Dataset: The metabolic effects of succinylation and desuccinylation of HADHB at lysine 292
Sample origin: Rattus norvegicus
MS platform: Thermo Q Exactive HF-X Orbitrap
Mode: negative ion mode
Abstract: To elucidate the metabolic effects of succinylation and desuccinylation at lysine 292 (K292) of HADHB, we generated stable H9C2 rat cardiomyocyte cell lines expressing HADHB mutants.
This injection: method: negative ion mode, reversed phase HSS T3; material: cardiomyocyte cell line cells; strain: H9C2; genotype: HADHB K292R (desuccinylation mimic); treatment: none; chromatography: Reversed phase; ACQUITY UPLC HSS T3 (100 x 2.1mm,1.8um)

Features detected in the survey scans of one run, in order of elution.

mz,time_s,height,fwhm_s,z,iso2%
301.015,522,1.0e6,6,-,-
223.073,522,9.4e5,5,-,-
99.019,522,7.4e5,4,-,-
164.045,522,7.0e5,3,-,-
96.008,522,6.9e5,9,-,-
185.046,522,6.6e5,6,-,-
150.030,522,6.6e5,3,-,-
200.057,522,6.1e5,5,-,-
82.040,522,5.8e5,3,-,-
162.078,522,4.9e5,6,-,-
186.077,523,4.9e6,3,-,-
121.051,523,4.7e6,3,-,-
132.055,523,4.7e6,3,-,-
171.067,523,4.5e6,5,-,-
120.056,523,4.4e6,2,-,-
147.067,523,3.8e6,3,-,-
91.029,523,3.5e6,3,-,-
159.067,523,3.4e6,5,-,-
198.078,523,3.0e6,3,-,-
213.089,523,2.7e6,5,-,-
163.062,523,2.4e6,4,-,-
225.088,523,2.4e6,5,-,-
124.050,523,2.1e6,5,-,-
148.051,523,1.6e6,3,-,-
105.045,523,1.4e6,3,-,-
173.082,523,1.4e6,3,-,-
200.093,523,1.3e6,3,-,-
183.067,523,1.2e6,5,-,-
237.090,523,1.2e6,7,-,-
146.071,523,9.2e5,5,-,-
182.046,523,8.5e5,5,-,-
187.061,523,7.9e5,13,-,-
189.077,523,5.3e5,6,-,-
384.295,523,5.0e5,7,-,-
204.088,523,4.9e5,3,-,-
574.497,524,1.5e6,5,-,-
750.542,525,5.1e6,7,1,-
106.980,525,4.8e6,37,-,-
136.862,525,4.8e6,3,-,-
793.501,525,4.8e6,4,-,-
401.327,525,3.8e6,3,-,-
769.499,525,3.4e6,3,-,-
94.980,525,2.5e6,3,-,-
738.515,525,2.3e6,4,-,-
736.526,525,2.3e6,5,-,-
734.513,525,2.2e6,4,-,-
817.502,525,2.1e6,8,1,-
745.502,525,2.0e6,3,-,-
795.511,525,2.0e6,3,-,-
146.045,525,1.8e6,16,-,-
299.025,525,1.7e6,24,-,-
771.511,525,1.5e6,6,-,-
80.279,525,1.1e6,7,-,-
83.170,525,1.0e6,7,-,-
772.524,525,6.0e6,5,1,-
720.495,525,5.6e6,4,1,-
764.534,525,5.6e6,7,1,73
457.226,525,5.5e6,3,1,100
201.957,525,5.3e6,4,-,-
840.576,525,5.0e6,5,1,-
317.976,525,4.7e6,2,-,-
398.981,525,4.3e6,3,-,-
127.000,525,3.8e6,4,-,-
843.594,525,3.2e6,5,1,-
762.515,525,2.9e6,5,-,-
417.322,525,2.5e6,9,-,-
500.275,525,2.4e6,7,-,-
462.298,525,2.4e6,4,-,-
318.974,525,2.3e6,3,-,-
156.911,525,1.6e6,2,-,-
158.909,525,1.5e6,3,-,-
478.294,525,1.4e6,5,-,-
740.523,525,1.4e6,7,-,-
379.320,525,1.1e6,5,-,-
293.179,525,9.7e5,7,-,-
156.029,525,4.9e5,7,-,-
411.937,526,4.1e6,2,-,-
269.249,526,3.7e6,9,1,-
374.988,526,2.8e6,2,-,-
524.302,526,2.7e6,7,-,-
211.928,526,2.1e6,4,-,-
389.290,526,2.0e6,10,-,-
405.940,526,2.0e6,3,-,-
433.181,526,1.5e6,2,-,-
392.963,526,1.5e6,2,-,-
188.985,526,1.4e6,4,-,-
390.268,526,1.4e6,4,-,-
814.562,526,9.9e5,5,-,-
266.117,526,5.9e5,5,-,-
249.978,527,5.6e6,5,-,-
406.936,527,4.0e6,4,-,-
687.546,527,3.4e6,6,-,-
151.025,527,3.0e6,12,-,-
243.061,527,2.8e6,20,-,-
866.595,527,2.7e6,5,1,-
842.595,527,2.7e6,5,-,-
390.964,527,2.3e6,4,-,-
804.576,527,2.2e6,4,1,-
568.266,527,2.2e6,4,1,-
366.925,527,2.1e6,2,-,-
297.243,527,1.6e6,10,-,-
522.285,527,1.6e6,4,-,-
759.562,527,1.6e6,5,-,-
570.285,527,1.6e6,3,-,-
207.934,527,1.5e6,5,-,-
206.935,527,1.5e6,7,-,-
864.572,527,1.4e6,4,-,-
364.926,527,1.3e6,3,-,-
789.618,527,1.3e6,5,-,-
282.252,527,1.3e6,7,-,-
789.535,527,1.2e6,5,-,-
384.893,527,1.1e6,3,-,-
297.152,527,1.1e6,4,-,-
207.967,527,1.1e6,7,-,-
494.252,527,9.6e5,4,-,-
164.940,527,9.0e5,4,-,-
751.536,527,8.3e5,6,-,-
787.597,527,6.9e5,7,-,-
271.228,527,6.6e5,5,-,-
292.992,527,6.0e5,3,-,-
717.525,527,5.4e5,4,-,-
214.924,527,4.4e5,9,-,-
186.882,528,5.1e6,10,-,-
118.050,528,3.4e6,25,-,-
737.538,528,2.1e6,12,-,-
212.927,528,1.8e6,9,-,-
225.933,528,1.3e6,18,-,-
583.379,528,1.2e6,7,-,-
379.314,528,9.8e5,11,-,-
776.539,528,8.8e5,5,-,-
736.515,528,7.9e5,5,-,-
422.933,528,6.4e5,6,-,-
164.071,528,2.7e6,25,-,-
739.539,528,8.8e5,5,-,-
218.921,528,8.6e5,7,-,-
182.891,528,6.3e5,9,-,-
244.964,528,5.8e5,4,-,-
266.089,528,4.7e5,28,-,-
240.969,529,1.9e6,7,-,-
194.877,529,9.6e5,7,-,-
192.880,529,8.6e5,6,-,-
131.090,529,6.1e5,14,-,-
157.013,529,5.6e5,6,-,-
183.004,530,2.9e6,26,-,-
346.055,530,1.8e6,13,-,-
292.932,530,6.0e5,5,-,-
180.066,530,4.3e5,6,-,-
168.045,530,4.2e5,9,-,-
115.058,531,6.1e5,8,-,-
180.989,531,5.4e5,6,-,-
362.050,531,5.3e5,7,-,-
145.086,531,5.1e5,10,-,-
152.995,531,4.5e5,5,-,-
127.014,531,4.2e5,6,-,-
242.965,531,7.6e5,7,-,-
196.875,531,6.4e5,5,-,-
185.887,531,4.6e5,5,-,-
94.980,532,2.0e6,4,-,-
188.880,532,1.0e6,9,-,-
133.050,532,7.3e5,21,-,-
255.029,532,7.1e5,31,-,-
187.884,532,4.9e5,6,-,-
199.097,532,4.5e5,7,-,-
122.893,532,4.5e5,31,-,-
215.032,532,4.2e5,5,-,-
164.835,533,3.0e6,7,-,-
172.830,533,9.1e5,6,-,-
323.027,533,8.8e5,14,-,-
312.464,533,6.7e5,19,-,-
258.987,533,4.7e5,18,-,-
192.958,533,1.3e6,15,-,-
170.833,533,9.5e5,11,-,-
243.899,533,6.7e5,16,-,-
158.846,533,6.5e5,7,-,-
156.924,533,6.4e5,23,-,-
392.120,533,6.1e5,28,-,-
168.835,533,5.9e5,9,-,-
96.008,533,4.7e5,5,-,-
194.955,533,4.5e5,10,-,-
177.844,534,5.8e5,8,-,-
223.030,534,5.3e5,5,-,-
294.481,535,4.1e6,19,1,-
197.808,535,2.8e6,7,-,-
199.804,535,1.5e6,7,-,-
201.888,535,1.3e6,7,-,-
219.855,535,1.2e6,7,-,-
221.852,535,1.1e6,7,-,-
255.821,535,7.4e5,5,-,-
137.986,535,6.8e5,10,-,-
257.819,535,5.9e5,7,-,-
163.092,535,5.2e5,19,-,-
245.897,535,4.2e5,7,-,-
525.938,535,4.2e5,7,-,-
177.912,536,2.6e6,4,-,-
195.810,536,2.4e6,7,-,-
174.886,536,9.8e5,7,-,-
179.909,536,9.1e5,5,-,-
136.891,536,7.9e5,8,-,-
203.886,536,7.7e5,22,-,-
161.913,536,6.6e5,4,-,-
153.868,536,6.3e5,4,-,-
100.925,536,5.2e5,9,-,-
223.849,536,4.4e5,4,-,-
182.013,536,4.3e5,14,-,-
146.965,536,5.2e6,10,-,-
99.925,536,3.1e6,11,-,-
273.474,536,2.5e6,21,-,-
134.893,536,2.1e6,6,-,-
216.853,536,2.0e6,6,-,-
529.947,536,1.6e6,21,-,-
611.948,536,7.6e5,13,-,-
179.840,536,6.4e5,6,-,-
141.935,536,6.2e5,4,-,-
199.962,536,6.0e5,4,-,-
236.887,536,5.7e5,25,-,-
196.894,537,3.0e6,28,1,-
332.899,537,1.6e6,21,-,-
548.958,537,1.4e6,19,-,-
143.990,537,1.1e6,10,-,-
198.931,537,8.5e5,8,-,-
119.946,537,8.0e5,13,-,-
262.959,537,5.7e5,19,-,-
156.943,537,5.4e5,3,-,-
119.038,537,5.2e5,4,-,-
200.954,537,4.4e5,5,-,-
136.033,537,4.3e5,15,-,-
154.927,538,1.9e6,28,-,-
549.953,538,8.0e5,18,-,-
283.469,538,6.8e5,16,-,-
232.869,538,5.0e5,5,-,-
180.066,538,4.8e5,7,-,-
203.056,538,4.2e5,5,-,-
523.944,539,9.7e5,28,-,-
274.473,539,8.9e5,7,-,-
563.949,539,5.6e5,21,-,-
627.920,539,8.5e5,8,-,-
260.972,539,4.5e5,37,-,-
292.914,540,1.3e6,49,-,-
282.966,541,3.9e6,20,-,-
261.961,541,2.9e6,17,-,-
290.933,541,9.3e5,23,-,-
301.943,541,8.4e5,28,-,-
159.878,541,7.8e5,27,-,-
213.902,541,6.2e5,19,-,-
308.957,542,2.6e6,40,-,-
235.949,542,1.4e6,24,-,-
181.946,542,6.4e5,18,-,-
161.875,542,5.3e5,19,-,-
189.857,542,2.3e6,26,1,-
313.457,542,1.3e6,25,-,-
506.917,542,8.4e5,17,-,-
294.980,542,6.7e5,19,-,-
186.855,542,4.5e5,16,-,-
228.205,542,4.4e5,16,-,-
524.929,543,2.8e6,25,-,-
165.018,543,5.1e5,19,-,-
187.860,544,3.9e6,24,-,-
211.905,544,1.7e6,15,-,-
214.880,544,1.4e6,12,-,-
149.024,544,4.4e5,10,-,-
140.994,545,1.7e6,52,-,-
310.835,545,1.2e6,28,-,-
579.024,545,6.2e5,20,-,-
336.894,545,5.6e5,32,-,-
576.914,545,6.6e5,7,-,-
216.877,545,5.3e5,22,-,-
238.924,545,5.0e5,15,-,-
199.097,545,4.6e5,9,-,-
627.920,546,6.0e5,12,-,-
302.533,546,5.4e5,27,-,-
208.914,546,5.0e5,56,-,-
404.830,546,4.9e5,22,-,-
194.955,546,4.4e5,10,-,-
382.550,547,6.1e5,17,-,-
286.790,547,5.1e5,21,-,-
374.986,547,4.2e5,7,-,-
300.434,548,5.4e5,16,-,-
141.009,548,4.4e5,20,-,-
297.443,548,2.0e6,38,2,-
558.901,548,9.6e5,36,-,-
565.043,548,4.3e5,5,-,-
213.017,549,4.9e5,39,-,-
180.058,549,4.3e5,13,-,-
138.998,551,1.5e6,52,-,-
222.842,551,8.5e5,28,-,-
180.989,551,4.4e5,12,-,-
576.906,551,6.8e5,44,-,-
384.870,552,1.2e6,30,-,-
268.868,552,5.0e5,34,-,-
289.009,553,1.6e6,27,2,-
230.868,553,9.7e5,26,-,-
224.839,553,6.4e5,27,-,-
96.975,554,1.3e6,13,-,-
116.937,554,8.8e5,4,-,-
340.881,554,6.4e5,32,-,-
279.450,554,6.4e5,6,-,-
252.490,555,9.3e5,38,-,-
155.026,555,4.3e5,10,-,-
324.850,555,4.2e5,18,-,-
96.962,557,8.3e5,19,-,-
327.934,557,7.0e5,19,-,-
142.989,559,5.0e5,58,-,-
346.842,560,4.1e5,37,-,-
283.454,560,1.0e6,43,-,-
309.458,560,4.8e5,29,-,-
106.040,561,3.3e6,14,-,-
271.939,561,6.9e5,5,-,-
91.029,561,6.5e5,15,-,-
148.051,561,4.6e5,15,-,-
96.976,563,1.3e6,17,-,-
96.978,563,7.7e5,5,-,-
103.039,563,1.3e6,33,-,-
175.024,564,4.3e5,4,-,-
274.986,564,4.2e5,29,-,-
286.840,566,4.2e5,19,-,-
96.975,572,1.1e6,6,-,-
109.040,575,2.9e6,13,-,-
107.024,575,7.2e5,7,-,-
136.051,575,6.3e5,7,-,-
134.035,575,4.6e5,6,-,-
140.045,575,4.2e5,11,-,-
260.972,579,4.5e5,19,-,-
165.018,581,7.9e5,6,-,-
83.024,584,4.5e6,14,-,-
240.484,590,4.4e5,43,-,-
83.024,594,3.9e6,4,-,-
